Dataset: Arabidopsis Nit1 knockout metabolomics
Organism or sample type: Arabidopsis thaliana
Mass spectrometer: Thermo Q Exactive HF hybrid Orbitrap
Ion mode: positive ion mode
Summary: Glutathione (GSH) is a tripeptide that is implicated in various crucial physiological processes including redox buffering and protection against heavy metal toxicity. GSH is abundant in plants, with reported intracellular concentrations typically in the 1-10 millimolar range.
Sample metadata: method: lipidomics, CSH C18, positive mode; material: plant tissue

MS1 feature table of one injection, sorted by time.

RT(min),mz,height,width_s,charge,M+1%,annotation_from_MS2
0.38,241.121,9.4e7,1,-,-,
0.38,147.076,7.5e7,1,1,6,C5H10N2O3 [M+H]+
0.38,130.050,4.4e7,1,1,6,
0.38,342.133,3.6e7,1,-,-,
0.38,414.161,7.6e6,2,-,-,
0.39,196.064,3.3e8,1,1,6,
0.39,234.020,1.3e8,1,1,6,
0.39,311.127,2.9e7,1,1,17,
0.39,314.092,8.1e6,1,-,-,
0.39,332.134,6.4e6,1,-,-,
0.39,579.171,6.2e6,1,1,30,
0.39,620.141,6.1e6,1,-,-,
0.39,330.118,5.5e6,1,-,-,
0.39,425.084,3.0e7,3,1,18,
0.39,358.090,1.8e7,1,1,14,
0.39,225.076,1.3e7,2,1,14,
0.39,207.065,1.1e7,3,1,12,C11H11O4+
0.39,185.032,6.4e6,1,-,-,
0.39,404.155,6.3e6,3,1,20,
0.40,277.166,2.3e7,2,1,16,C14H21N4O2+
0.40,139.915,1.1e7,1,-,-,
0.40,271.976,1.1e7,1,-,-,
0.40,252.046,7.7e6,2,1,10,
0.41,131.129,2.0e8,2,1,0,C5H14N4 [M+H]+
0.41,132.132,1.1e7,2,1,3,
0.41,290.847,8.1e6,2,-,-,
0.41,206.886,5.6e6,2,-,-,
0.42,175.119,1.3e7,4,1,7,Arginine; C6H14N4O2 [M+H]+
0.42,184.019,8.4e6,2,-,-,
0.42,146.063,3.6e7,2,1,7,C6H12NOS+
0.42,163.123,7.3e6,2,-,-,
0.44,457.111,8.9e7,2,1,20,
0.44,425.157,3.1e7,2,1,21,
0.44,409.162,1.0e7,2,1,25,
0.45,436.181,2.7e7,2,1,20,
0.45,155.154,2.0e7,2,1,9,
0.45,130.159,1.7e7,2,1,10,C8H20N+
0.45,160.076,1.4e7,2,1,14,C10H10NO+
0.45,207.138,1.3e7,2,1,13,
0.45,229.155,1.1e7,2,1,11,C11H21N2O3+
0.45,404.228,7.7e6,2,1,25,
0.45,559.288,6.0e6,2,1,27,
0.45,517.203,5.6e6,2,1,25,
0.46,441.137,1.7e7,2,1,21,
0.46,164.020,5.7e6,1,-,-,
0.46,202.126,1.9e7,2,1,9,9-methanesulfinylnonanenitrile; C10H19NOS [M+H]+
0.47,178.036,3.1e8,2,1,7,C6H12NOS2+
0.47,223.093,1.2e7,2,1,7,
0.48,192.051,5.8e7,2,1,7,
0.48,197.117,3.3e7,2,1,12,
0.49,186.222,1.0e7,2,1,14,
0.49,216.196,9.5e6,2,1,12,
0.50,244.191,2.4e7,2,1,14,C13H26NO3+
0.50,226.180,1.9e7,2,1,14,
0.50,289.249,6.9e6,2,1,16,C15H33N2O3+
0.50,206.067,5.9e6,2,-,-,
0.53,220.083,2.4e7,2,1,9,C9H18NOS2+
0.56,228.196,2.6e7,3,1,14,C13H26NO2+
0.58,234.098,8.2e7,2,1,10,
0.58,201.048,1.2e7,2,1,11,
0.66,1049.326,6.7e6,3,1,19,
0.69,432.238,1.4e7,2,1,27,
0.69,460.270,1.3e7,2,1,31,
0.69,415.212,1.1e7,2,1,27,
0.73,341.280,3.3e7,2,1,20,CUDA (internal standard); C19H36N2O3 [M+H]+
0.76,599.410,6.5e6,1,1,41,C40H55O4+
1.00,286.274,1.1e7,4,1,18,
1.01,452.322,1.8e7,3,1,24,
1.11,313.144,8.1e6,3,1,19,C19H20O4 [M+H]+
1.15,269.201,2.0e7,3,1,19,6PPD; C18H24N2 [M+H]+
1.19,399.251,7.2e6,3,1,20,Tri(butoxyethyl)phosphate; C18H39O7P [M+H]+
1.20,279.159,5.2e7,3,1,18,
1.20,149.023,3.4e7,3,1,9,C8H5O3+
1.20,324.217,1.8e7,3,1,19,C18H30NO4+
1.20,301.141,1.5e7,3,1,16,
1.20,205.086,8.6e6,3,1,13,C12H13O3+
1.25,466.293,1.1e7,3,1,24,LPE 17:1; C22H44NO7P [M+H]+
1.31,502.317,1.7e7,3,1,34,C29H44NO6+
1.31,530.348,1.2e7,2,1,34,C31H48NO6+
1.31,485.290,9.0e6,2,1,34,C29H41O6+
1.68,375.251,1.2e7,2,1,22,
1.71,510.356,6.7e7,3,1,28,
1.71,532.338,1.1e7,3,1,29,
1.89,502.317,2.8e8,3,1,33,C29H44NO6+
1.89,530.348,1.3e8,3,1,34,C31H48NO6+
1.89,485.290,1.2e8,3,1,31,
1.89,507.272,3.2e7,3,1,32,
1.89,572.395,7.8e6,3,1,40,C34H54NO6+
1.89,337.201,7.8e6,3,1,24,C19H29O5+
1.89,991.555,6.5e6,2,1,65,
1.89,523.246,6.0e6,4,1,29,
1.97,507.272,1.9e7,5,1,33,
1.97,798.492,9.4e6,2,1,46,
1.98,485.290,4.9e7,4,1,33,
1.99,530.348,2.9e7,4,1,33,C31H48NO6+
1.99,991.555,9.1e6,4,1,64,
2.08,530.348,6.1e6,3,1,34,C31H48NO6+
2.16,662.440,6.2e6,3,1,38,C34H65NO9P+
2.18,601.425,2.9e7,3,1,41,C40H57O4+
2.18,583.415,9.5e6,3,1,42,
